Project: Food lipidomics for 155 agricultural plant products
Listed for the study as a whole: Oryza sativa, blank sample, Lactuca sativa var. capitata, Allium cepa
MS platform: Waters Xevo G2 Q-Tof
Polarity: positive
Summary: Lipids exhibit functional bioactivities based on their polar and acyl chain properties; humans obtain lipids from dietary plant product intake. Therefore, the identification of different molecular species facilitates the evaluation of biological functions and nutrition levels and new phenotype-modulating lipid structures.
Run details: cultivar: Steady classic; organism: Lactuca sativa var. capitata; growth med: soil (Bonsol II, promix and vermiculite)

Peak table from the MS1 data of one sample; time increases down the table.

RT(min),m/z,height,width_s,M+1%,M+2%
6.74,1465.0045,5.2e2,2,-,-
6.74,808.5480,3.7e2,8,-,-
6.74,846.7009,3.6e2,2,-,-
6.75,720.6377,7.4e2,3,-,-
6.75,884.6926,5.6e2,3,-,-
6.75,697.4798,3.8e2,3,-,-
6.75,792.5624,3.2e2,3,-,-
6.75,874.5976,3.0e2,2,-,-
6.75,581.4636,8.5e2,4,-,-
6.75,565.5573,6.3e2,4,-,-
6.75,907.5252,5.5e2,3,-,-
6.75,720.6735,5.4e2,2,-,-
6.75,693.4519,3.2e2,5,-,-
6.76,581.4735,7.3e2,2,-,-
6.76,593.4727,6.5e2,1,-,-
6.76,750.6216,6.4e2,1,-,-
6.76,338.3443,4.2e2,2,-,-
6.76,547.5400,3.8e2,2,-,-
6.77,873.7002,8.6e2,2,-,-
6.77,783.5653,7.1e2,3,-,-
6.77,909.5224,5.8e2,2,-,-
6.77,785.5683,3.5e2,3,-,-
6.77,554.4443,8.1e2,6,-,-
6.77,1446.9669,5.7e2,2,-,-
6.77,781.5550,4.4e2,3,-,-
6.77,557.4974,3.9e2,3,-,-
6.77,710.4791,3.7e2,4,-,-
6.78,581.4573,1.3e3,2,29,-
6.78,1463.9928,8.9e2,2,-,-
6.78,532.3981,4.1e2,4,-,-
6.78,413.7922,3.4e2,3,-,-
6.78,766.6631,3.1e2,3,-,-
6.78,857.5220,7.4e2,5,-,-
6.78,695.4751,5.6e2,2,-,-
6.78,670.6249,5.1e2,3,-,-
6.78,568.4239,4.4e2,5,-,-
6.78,885.7119,4.4e2,2,-,-
6.78,673.4732,3.0e2,3,-,-
6.78,907.5079,7.1e2,5,-,-
6.78,593.4777,6.0e2,2,-,-
6.78,594.4746,4.7e2,4,-,-
6.78,392.2965,3.9e2,2,-,-
6.78,708.6411,3.7e2,5,58,-
6.78,719.4568,3.5e2,2,-,-
6.79,553.4458,1.3e3,3,-,-
6.79,898.7240,1.3e3,4,-,-
6.79,721.6521,5.2e2,3,-,-
6.79,566.5491,4.9e2,5,-,-
6.79,207.1598,4.5e2,2,-,-
6.79,782.5658,1.3e3,24,-,-
6.79,760.5796,1.0e3,3,-,-
6.79,715.5319,7.2e2,2,-,-
6.79,886.7466,6.9e2,3,-,-
6.79,787.6305,5.5e2,5,-,-
6.79,784.6003,4.6e2,3,-,-
6.79,788.6133,3.4e2,2,-,-
6.80,580.4612,1.5e3,10,-,-
6.80,566.4497,9.2e2,2,-,-
6.80,190.9562,7.8e2,2,-,-
6.80,855.5104,7.0e2,2,-,-
6.80,1057.7905,6.6e2,5,84,-
6.80,874.5848,4.8e2,5,-,-
6.80,786.6067,4.0e2,2,-,-
6.80,915.5645,4.0e2,2,-,-
6.80,757.5450,3.9e2,2,-,-
6.80,1463.9635,1.0e3,1,-,-
6.80,188.9587,9.0e2,13,-,-
6.80,580.5656,4.4e2,2,-,-
6.80,757.5601,4.0e2,2,-,-
6.80,537.4351,3.8e2,4,-,-
6.80,551.4225,3.6e2,2,-,-
6.81,190.9593,9.1e2,5,-,-
6.81,758.5884,7.9e2,2,-,-
6.81,894.5407,7.5e2,3,-,-
6.81,716.5182,5.7e2,5,-,-
6.81,892.5570,5.2e2,3,-,-
6.81,844.6222,3.3e2,1,-,-
6.81,751.6193,3.2e2,6,-,-
6.81,695.4450,3.1e2,2,-,-
6.81,552.4380,9.2e2,2,-,-
6.81,1009.7962,4.8e2,2,-,-
6.81,597.4886,4.8e2,2,-,-
6.81,544.5461,3.6e2,2,-,-
6.81,747.5901,3.0e2,3,-,-
6.82,899.7258,9.3e2,4,-,-
6.82,750.6189,1.0e3,3,-,-
6.82,783.5680,5.6e2,5,-,-
6.82,756.5539,5.2e2,3,-,-
6.82,701.6582,5.0e2,3,-,-
6.82,199.1700,3.0e2,2,-,-
6.82,690.5040,1.6e3,7,45,-
6.82,1008.8077,5.1e2,3,-,-
6.82,740.6942,4.4e2,2,-,-
6.82,566.5581,4.4e2,4,-,-
6.82,595.4615,4.2e2,2,-,-
6.82,129.0996,4.1e2,3,-,-
6.82,594.5756,4.1e2,5,-,-
6.82,637.5929,4.1e2,2,-,-
6.82,715.4843,3.2e2,2,-,-
6.83,1463.9898,8.4e2,4,-,-
6.83,149.0241,7.3e2,3,-,-
6.83,780.5421,7.2e2,2,-,-
6.83,892.5254,6.4e2,3,-,-
6.83,565.5462,6.3e2,2,-,-
6.83,766.6451,5.3e2,3,-,-
6.83,427.3806,4.6e2,1,-,-
6.83,167.0329,3.2e2,8,-,-
6.83,593.4836,3.0e2,1,-,-
6.83,872.7060,1.5e3,4,-,-
6.83,749.6206,1.3e3,3,-,-
6.83,149.9322,9.6e2,6,-,-
6.83,1054.8581,7.1e2,2,-,-
6.83,813.6772,4.6e2,2,-,-
6.83,682.6281,4.3e2,2,-,-
6.83,856.5178,3.5e2,2,-,-
6.83,787.6497,3.1e2,3,-,-
6.84,712.4864,1.4e3,7,-,-
6.84,894.5318,8.1e2,1,-,-
6.84,552.4317,8.0e2,4,-,-
6.84,688.4933,7.5e2,2,-,-
6.84,171.1513,4.4e2,2,-,-
6.84,689.4756,3.9e2,5,-,-
6.84,183.1428,3.7e2,3,-,-
6.84,139.1250,3.2e2,6,-,-
6.84,898.7175,1.4e3,2,-,-
6.84,170.1304,9.5e2,7,-,-
6.84,906.2572,8.9e2,3,-,-
6.84,681.6047,5.5e2,2,-,-
6.84,582.5804,4.8e2,4,-,-
6.84,909.5356,4.7e2,3,-,-
6.84,886.5625,4.0e2,3,-,-
6.85,866.6489,1.3e3,2,-,-
6.85,873.7418,8.7e2,1,-,-
6.85,581.4649,7.3e2,3,-,-
6.85,596.4896,5.3e2,4,-,-
6.85,1011.8586,5.2e2,2,-,-
6.85,908.2605,5.1e2,5,-,-
6.85,149.9280,5.0e2,3,-,-
6.85,575.5019,4.4e2,3,43,-
6.85,874.7342,4.3e2,2,-,-
6.85,1039.7772,3.5e2,4,-,-
6.85,391.2877,1.2e3,3,-,-
6.85,901.0318,9.0e2,4,-,-
6.85,409.3848,7.8e2,4,24,-
6.85,565.5579,6.8e2,2,-,-
6.85,1466.9986,6.1e2,10,-,-
6.85,713.4823,5.4e2,1,-,-
6.85,785.5669,4.6e2,5,-,-
6.85,788.6083,3.4e2,4,-,-
6.85,808.5581,3.1e2,3,-,-
6.85,855.4982,3.0e2,3,-,-
6.86,391.2760,1.5e3,1,-,-
6.86,908.5399,4.9e2,2,-,-
6.86,673.4841,4.3e2,3,-,-
6.86,1447.9166,3.8e2,5,-,-
6.86,391.2970,7.4e2,2,-,-
6.86,1078.8499,5.5e2,5,-,-
6.86,716.5073,4.9e2,2,-,-
6.86,907.2430,4.1e2,3,-,-
6.86,786.5914,3.9e2,3,-,-
6.87,1465.0092,1.4e3,8,-,-
6.87,784.5571,7.3e2,7,-,-
6.87,901.5257,6.4e2,4,-,-
6.87,553.5404,5.3e2,3,-,-
6.87,868.6691,4.2e2,5,-,-
6.87,885.5672,4.0e2,2,-,-
6.88,922.6814,1.4e3,5,-,-
6.88,812.6649,9.9e2,5,-,-
6.88,1464.9482,9.0e2,8,-,-
6.88,784.5738,4.5e2,5,-,-
6.89,894.5513,1.0e3,4,-,-
6.89,486.7773,6.1e2,5,-,-
6.89,972.5367,5.2e2,6,-,-
6.89,923.7778,4.9e2,6,-,-
6.89,169.1364,4.8e2,5,-,-
6.89,971.5230,4.8e2,3,-,-
6.89,1448.9598,4.4e2,5,-,-
6.89,681.6371,4.4e2,6,-,-
6.89,902.5627,4.2e2,4,-,-
6.89,813.6348,3.4e2,3,-,-
6.90,486.7676,7.5e2,3,74,-
6.90,812.6482,6.9e2,6,-,-
6.90,575.4870,5.5e2,4,-,-
6.90,973.5278,5.2e2,4,-,-
6.90,425.3728,4.9e2,8,-,-
6.90,712.4622,4.1e2,3,-,-
6.90,586.5597,3.7e2,3,-,-
6.90,553.5310,3.7e2,4,-,-
6.90,903.5322,3.5e2,3,-,-
6.90,486.2587,3.0e2,4,-,-
6.91,923.6901,1.1e3,4,-,-
6.91,872.7154,1.0e3,4,61,-
6.91,1463.9760,7.4e2,3,-,-
6.91,722.6883,5.0e2,4,-,-
6.91,813.6698,4.0e2,6,-,-
6.91,338.3431,3.6e2,5,-,-
6.92,902.0333,1.2e3,7,91,-
6.92,782.5534,1.1e3,5,-,-
6.92,1466.0150,8.4e2,6,-,-
6.92,894.5374,7.8e2,5,59,-
